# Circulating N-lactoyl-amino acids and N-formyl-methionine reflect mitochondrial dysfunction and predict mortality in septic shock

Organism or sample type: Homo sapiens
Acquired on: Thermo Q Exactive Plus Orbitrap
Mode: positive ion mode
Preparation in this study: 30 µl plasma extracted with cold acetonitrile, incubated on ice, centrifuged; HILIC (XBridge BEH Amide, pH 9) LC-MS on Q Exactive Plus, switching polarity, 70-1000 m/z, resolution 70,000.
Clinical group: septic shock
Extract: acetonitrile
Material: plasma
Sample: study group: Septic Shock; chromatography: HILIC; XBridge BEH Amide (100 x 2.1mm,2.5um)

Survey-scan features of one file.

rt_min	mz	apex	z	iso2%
6.12	524.953	1.7e5	-	-
6.12	628.395	1.6e5	-	-
6.14	832.900	1.1e6	-	-
6.14	820.920	9.5e5	-	-
6.14	551.451	9.2e5	2	-
6.14	715.457	8.9e5	-	-
6.14	633.454	8.5e5	2	-
6.14	520.920	7.7e5	-	-
6.14	645.937	7.1e5	1	-
6.14	686.436	5.8e5	-	-
6.14	460.924	5.8e5	-	-
6.14	646.912	5.7e5	-	-
6.14	624.930	5.3e5	-	-
6.14	269.146	5.1e5	-	-
6.14	810.916	4.1e5	-	-
6.14	198.089	3.8e5	-	-
6.14	684.925	3.8e5	-	-
6.14	732.998	3.5e5	-	-
6.14	868.957	3.2e5	-	-
6.14	706.933	3.0e5	-	-
6.14	766.928	2.9e5	-	-
6.14	698.417	2.9e5	-	-
6.14	360.946	2.9e5	-	-
6.14	105.008	2.7e5	-	-
6.14	705.957	2.0e5	-	-
6.14	442.950	2.0e5	-	-
6.14	745.656	2.0e5	-	-
6.14	874.402	1.8e5	-	-
6.16	269.018	1.2e6	-	-
6.16	518.966	1.0e6	-	-
6.16	750.897	9.6e5	-	-
6.16	785.479	9.0e5	-	-
6.16	533.909	8.3e5	-	-
6.16	87.977	8.2e5	-	-
6.16	797.460	8.2e5	-	-
6.16	814.500	6.4e5	-	-
6.16	943.925	4.9e5	-	-
6.16	950.961	4.5e5	-	-
6.16	87.218	3.8e5	-	-
6.16	434.985	3.7e5	-	-
6.16	996.907	3.6e5	-	-
6.16	522.430	3.6e5	-	-
6.16	984.925	3.4e5	-	-
6.16	803.879	2.8e5	-	-
6.16	556.008	2.7e5	-	-
6.16	745.624	2.5e5	-	-
6.16	920.966	2.5e5	-	-
6.16	598.991	2.3e5	-	-
6.16	96.329	2.1e5	-	-
6.16	128.962	2.0e5	-	-
6.18	744.477	1.3e6	-	-
6.18	720.015	9.9e5	2	-
6.18	960.965	8.8e5	-	-
6.18	802.019	8.2e5	-	-
6.18	838.462	7.8e5	-	-
6.18	728.915	7.6e5	-	-
6.18	486.488	6.9e5	-	-
6.18	773.499	6.8e5	-	-
6.18	908.484	5.9e5	-	-
6.18	989.984	5.1e5	-	-
6.18	427.945	4.7e5	-	-
6.18	955.904	4.6e5	-	-
6.18	481.930	4.4e5	-	-
6.18	444.985	4.2e5	-	-
6.18	564.909	3.8e5	-	-
6.18	739.418	3.6e5	-	-
6.18	824.971	2.9e5	-	-
6.18	93.667	2.6e5	-	-
6.18	616.413	2.2e5	-	-
6.20	691.495	1.3e6	2	-
6.20	907.983	1.2e6	-	-
6.20	855.000	1.1e6	-	-
6.20	786.954	1.0e6	-	-
6.20	75.444	9.6e5	-	-
6.20	849.940	9.6e5	-	-
6.20	896.003	9.0e5	2	-
6.20	638.012	8.6e5	-	-
6.20	826.482	8.5e5	2	-
6.20	937.003	8.2e5	-	-
6.20	879.463	6.9e5	-	-
6.20	78.107	6.3e5	-	-
6.20	742.967	5.9e5	-	-
6.20	884.020	5.9e5	-	-
6.20	978.004	5.8e5	-	-
6.20	791.898	5.6e5	-	-
6.20	891.443	5.5e5	2	-
6.20	84.556	5.3e5	-	-
6.20	920.465	5.3e5	-	-
6.20	768.439	4.6e5	2	-
6.20	679.515	4.6e5	-	-
6.20	761.518	4.2e5	-	-
6.20	966.024	4.1e5	-	-
6.20	949.485	4.0e5	2	-
6.20	961.467	3.7e5	-	-
6.20	554.943	3.3e5	-	-
6.20	937.504	3.1e5	-	-
6.20	271.423	3.0e5	-	-
6.20	903.424	2.7e5	-	-
6.20	87.749	2.6e5	-	-
6.20	937.624	2.4e5	-	-
6.20	597.512	2.3e5	-	-
6.20	638.514	2.1e5	-	-
6.20	870.937	1.6e5	-	-
6.22	972.945	1.1e6	1	-
6.22	660.964	9.4e5	-	-
6.22	867.482	9.2e5	2	-
6.22	861.921	7.5e5	-	-
6.22	902.922	6.9e5	-	-
6.22	727.437	6.8e5	-	-
6.22	645.435	4.3e5	-	-
6.22	481.429	4.1e5	-	-
6.22	105.006	3.9e5	-	-
6.22	932.444	3.9e5	2	-
6.22	104.978	3.9e5	-	-
6.22	694.987	3.6e5	-	-
6.22	186.978	3.2e5	-	-
6.22	664.997	2.8e5	-	-
6.22	286.970	2.8e5	-	-
6.22	278.944	2.7e5	-	-
6.22	71.658	2.2e5	-	-
6.22	156.042	1.6e5	-	-
6.22	89.880	1.4e5	-	-
6.24	586.891	9.5e5	-	-
6.24	615.912	9.1e5	-	-
6.24	492.907	8.6e5	-	-
6.24	602.922	6.4e5	-	-
6.24	709.895	6.1e5	-	-
6.24	542.927	4.5e5	-	-
6.24	520.945	3.2e5	-	-
6.24	266.607	2.8e5	-	-
6.24	308.990	2.7e5	-	-
6.24	228.984	2.5e5	-	-
6.24	105.582	2.2e5	-	-
6.24	104.408	2.1e5	-	-
6.26	422.885	1.3e6	-	-
6.26	504.888	1.1e6	-	-
6.26	438.916	1.0e6	-	-
6.26	356.913	8.1e5	-	-
6.26	446.846	6.8e5	-	-
6.26	294.938	6.2e5	-	-
6.26	400.903	5.3e5	-	-
6.26	272.956	2.1e5	-	-
6.26	212.936	1.9e5	-	-
6.28	318.900	1.0e6	-	-
6.28	340.882	9.2e5	-	-
6.28	296.918	7.3e5	-	-
6.28	140.068	6.8e5	-	-
6.28	402.882	4.7e5	-	-
6.28	380.875	4.3e5	-	-
6.28	424.864	3.1e5	-	-
6.28	208.939	3.0e5	-	-
6.28	78.956	2.7e5	-	-
6.28	380.900	2.6e5	-	-
6.28	486.864	2.3e5	-	-
6.28	252.928	2.1e5	-	-
6.28	570.847	1.7e5	-	-
6.28	112.087	1.1e5	-	-
6.30	173.129	7.7e5	-	-
6.30	192.074	6.6e5	-	-
6.30	102.091	5.4e5	-	-
6.30	225.035	5.2e5	-	-
6.30	285.056	2.7e5	-	-
6.30	371.000	2.1e5	-	-
6.30	86.096	1.9e5	-	-
6.30	392.981	1.4e5	-	-
6.30	179.056	1.1e5	-	-
6.30	87.055	6.1e4	-	-
6.32	421.006	1.2e6	1	14
6.32	244.079	8.3e5	-	-
6.32	464.996	6.2e5	1	-
6.32	486.977	4.2e5	1	-
6.32	463.016	4.0e5	1	-
6.32	539.095	3.8e5	-	-
6.32	441.034	3.6e5	-	-
6.32	171.096	3.6e5	-	-
6.32	548.978	1.6e5	-	-
6.32	568.980	1.6e5	-	-
6.32	288.119	1.3e5	-	-
6.32	545.019	1.3e5	-	-
6.32	526.970	1.0e5	-	-
6.32	241.130	9.2e4	-	-
6.32	546.999	8.0e4	-	-
6.32	632.960	7.5e4	-	-
6.32	172.172	5.7e4	-	-
6.32	822.906	5.7e4	-	-
6.33	673.091	1.1e6	1	40
6.33	155.043	9.4e5	-	-
6.33	159.077	9.0e5	-	-
6.33	443.014	7.6e5	1	13
6.33	695.073	7.1e5	1	-
6.33	151.048	4.8e5	-	-
6.33	152.032	3.5e5	-	-
6.33	353.023	3.0e5	-	-
6.33	718.056	2.8e5	-	-
6.33	217.155	2.7e5	-	-
6.33	375.005	2.2e5	-	-
6.33	165.051	2.1e5	-	-
6.33	187.071	2.0e5	-	-
6.33	214.059	2.0e5	-	-
6.33	318.130	2.0e5	-	-
6.33	503.009	1.8e5	1	-
6.33	331.111	1.8e5	-	-
6.33	109.060	1.7e5	-	-
6.33	263.056	1.6e5	-	-
6.33	740.038	1.5e5	-	-
6.33	271.090	1.4e5	-	-
6.33	148.061	1.4e5	-	-
6.33	396.987	1.2e5	-	-
6.33	222.080	1.2e5	-	-
6.33	261.077	1.2e5	-	-
6.33	78.765	1.2e5	-	-
6.33	229.050	1.0e5	-	-
6.33	259.061	1.0e5	-	-
6.33	227.064	9.9e4	-	-
6.33	289.072	9.1e4	-	-
6.33	113.071	8.8e4	-	-
6.33	271.078	8.2e4	-	-
6.33	156.086	8.0e4	-	-
6.33	142.035	7.7e4	-	-
6.33	209.073	7.7e4	-	-
6.33	214.032	7.4e4	-	-
6.33	166.086	7.3e4	-	-
6.33	219.098	7.1e4	-	-
6.33	309.129	7.0e4	-	-
6.33	84.081	5.6e4	-	-
6.33	156.011	5.6e4	-	-
6.35	376.142	8.3e5	-	-
6.35	159.113	3.2e5	-	-
6.35	185.032	2.8e5	-	-
6.35	120.066	2.1e5	-	-
6.35	263.124	1.6e5	-	-
6.35	379.150	1.5e5	-	-
6.35	93.045	1.2e5	-	-
6.35	231.066	8.0e4	-	-
6.35	367.992	6.5e4	-	-
6.35	330.098	6.4e4	-	-
6.35	261.145	6.3e4	-	-
6.35	202.069	4.8e4	-	-
6.35	124.024	4.5e4	-	-
6.37	194.033	4.1e5	-	-
6.37	157.074	3.7e5	1	-
6.37	392.116	1.9e5	-	-
6.37	430.162	1.7e5	-	-
6.37	447.107	9.8e4	-	-
6.37	395.117	9.7e4	-	-
6.37	288.087	9.3e4	-	-
6.37	82.052	9.0e4	-	-
6.37	249.119	7.3e4	-	-
6.37	89.071	5.7e4	-	-
6.37	263.088	5.5e4	-	-
6.37	120.011	4.8e4	-	-
6.37	572.236	4.4e4	-	-
6.39	129.139	2.8e5	-	-
6.39	359.124	2.5e5	-	-
6.39	108.056	1.9e5	-	-
6.39	95.060	1.8e5	-	-
6.39	81.045	1.2e5	-	-
6.39	386.124	9.2e4	-	-
6.39	264.090	7.5e4	-	-
6.39	123.055	7.0e4	-	-
6.39	501.199	6.5e4	-	-
6.39	464.883	6.4e4	-	-
6.39	246.080	5.9e4	-	-
6.39	132.102	5.8e4	-	-
6.39	111.068	5.0e4	-	-
6.39	119.086	4.9e4	-	-
6.41	171.169	7.2e5	-	-
6.41	205.082	2.7e5	-	-
6.41	402.883	1.4e5	-	-
6.41	180.898	1.4e5	-	-
6.41	132.077	1.4e5	-	-
6.41	158.916	1.2e5	-	-
6.41	204.123	9.5e4	-	-
6.41	265.116	5.8e4	-	-
6.41	145.134	5.0e4	-	-
6.41	279.044	4.5e4	-	-
6.41	526.883	4.4e4	-	-
6.41	109.076	4.3e4	-	-
6.43	257.074	3.7e5	-	-
6.43	279.056	1.4e5	-	-
6.43	301.038	1.2e5	-	-
6.43	257.062	9.7e4	-	-
6.43	184.920	9.4e4	-	-
6.43	349.172	8.6e4	-	-
6.43	232.129	6.4e4	-	-
6.43	290.884	5.2e4	-	-
6.43	323.020	4.5e4	-	-
6.45	349.111	2.3e5	-	-
6.45	371.187	1.6e5	-	-
6.45	337.153	1.4e5	-	-
6.45	191.066	1.3e5	-	-
6.45	399.128	9.9e4	-	-
6.45	288.004	6.0e4	-	-
6.45	89.042	4.9e4	-	-
6.45	329.031	4.4e4	-	-
6.48	96.044	4.5e4	-	-
6.50	145.097	1.7e5	-	-
6.50	164.920	1.4e5	-	-
6.50	368.002	1.4e5	-	-
6.50	342.017	7.5e4	-	-
6.52	298.053	9.3e5	1	9
6.52	346.020	6.2e5	1	-
6.52	124.087	3.4e5	1	-
6.52	365.203	2.4e5	-	-
6.52	111.055	2.4e5	-	-
6.52	156.072	1.7e5	-	-
6.52	320.083	1.1e5	-	-
6.52	371.223	1.0e5	-	-
6.52	97.040	9.1e4	-	-
6.52	188.176	5.5e4	-	-
6.52	126.066	5.1e4	-	-
6.52	138.066	5.1e4	-	-
6.52	97.076	4.8e4	-	-
6.52	126.055	4.6e4	-	-
6.52	120.056	4.4e4	-	-
6.54	298.101	4.5e5	1	-
6.54	157.061	3.9e5	-	-
6.54	114.066	3.5e5	-	-
6.54	320.035	2.0e5	-	-
6.54	100.112	1.7e5	-	-
6.54	90.055	1.5e5	-	-
6.54	213.087	1.5e5	-	-
6.54	286.104	1.2e5	-	-
6.54	253.080	1.2e5	-	-
6.54	106.050	9.5e4	-	-
6.54	244.129	9.2e4	-	-
6.54	99.067	7.6e4	-	-
6.54	228.098	6.4e4	-	-
6.54	115.050	5.9e4	-	-
6.54	156.088	4.7e4	-	-
6.56	191.103	1.1e6	1	-
6.56	205.118	8.4e5	1	-
6.56	116.071	7.2e5	1	-
6.56	160.060	7.1e5	-	-
6.56	382.837	6.2e5	-	-
6.56	284.870	6.0e5	-	-
6.56	132.066	4.7e5	-	-
6.56	555.053	4.5e5	1	-
6.56	88.076	4.0e5	-	-
6.56	137.983	3.5e5	-	-
6.56	306.852	3.4e5	-	-
6.56	404.819	3.3e5	-	-
6.56	317.056	3.0e5	1	-
6.56	102.055	3.0e5	-	-
6.56	183.965	2.9e5	-	-
6.56	101.071	2.9e5	-	-
6.56	104.071	2.7e5	-	-
6.56	189.087	2.6e5	-	-
6.56	364.171	2.6e5	-	-
6.56	144.982	2.3e5	-	-
6.56	241.070	2.0e5	2	-
6.56	435.017	1.8e5	1	-
6.56	144.934	1.8e5	-	-
6.56	456.998	1.6e5	-	-
6.56	285.119	1.5e5	-	-
6.56	278.862	1.5e5	-	-
6.56	264.884	1.5e5	-	-
6.56	171.076	1.5e5	-	-
6.56	426.801	1.4e5	-	-
6.56	180.894	1.3e5	-	-
6.56	309.129	1.3e5	1	44
6.56	137.071	1.3e5	-	-
6.56	231.098	1.3e5	-	-
6.56	158.913	1.2e5	-	-
6.56	100.076	1.2e5	-	-
6.56	305.146	1.2e5	-	-
6.56	413.035	1.1e5	-	-
6.56	172.072	1.0e5	-	-
6.56	192.033	9.9e4	-	-
6.56	88.039	9.5e4	-	-
6.56	148.074	9.4e4	-	-
6.56	448.783	9.0e4	-	-
6.56	166.916	8.8e4	-	-
6.56	214.032	8.8e4	-	-
6.56	363.224	8.8e4	-	-
6.56	192.050	8.3e4	-	-
6.56	135.096	7.7e4	-	-
6.56	238.092	7.4e4	-	-
6.56	135.081	7.1e4	-	-
6.56	89.035	7.0e4	-	-
6.56	286.866	7.0e4	-	-
6.56	300.844	6.9e4	-	-
6.56	90.091	6.5e4	-	-
6.56	149.056	6.0e4	-	-
6.56	194.102	5.5e4	-	-
6.56	136.076	5.1e4	-	-
6.56	144.066	5.0e4	-	-
6.56	314.147	4.8e4	-	-
6.56	348.070	4.4e4	-	-
6.56	154.061	4.3e4	-	-
6.56	98.060	4.2e4	-	-
6.58	346.844	9.4e4	-	-
6.58	388.855	8.2e4	-	-
6.58	262.176	7.3e4	-	-
6.58	322.826	4.7e4	-	-
6.60	204.913	3.7e5	-	-
6.60	246.924	2.6e5	-	-
6.60	270.885	1.8e5	-	-
6.60	286.916	1.5e5	-	-
6.60	478.980	7.6e4	-	-
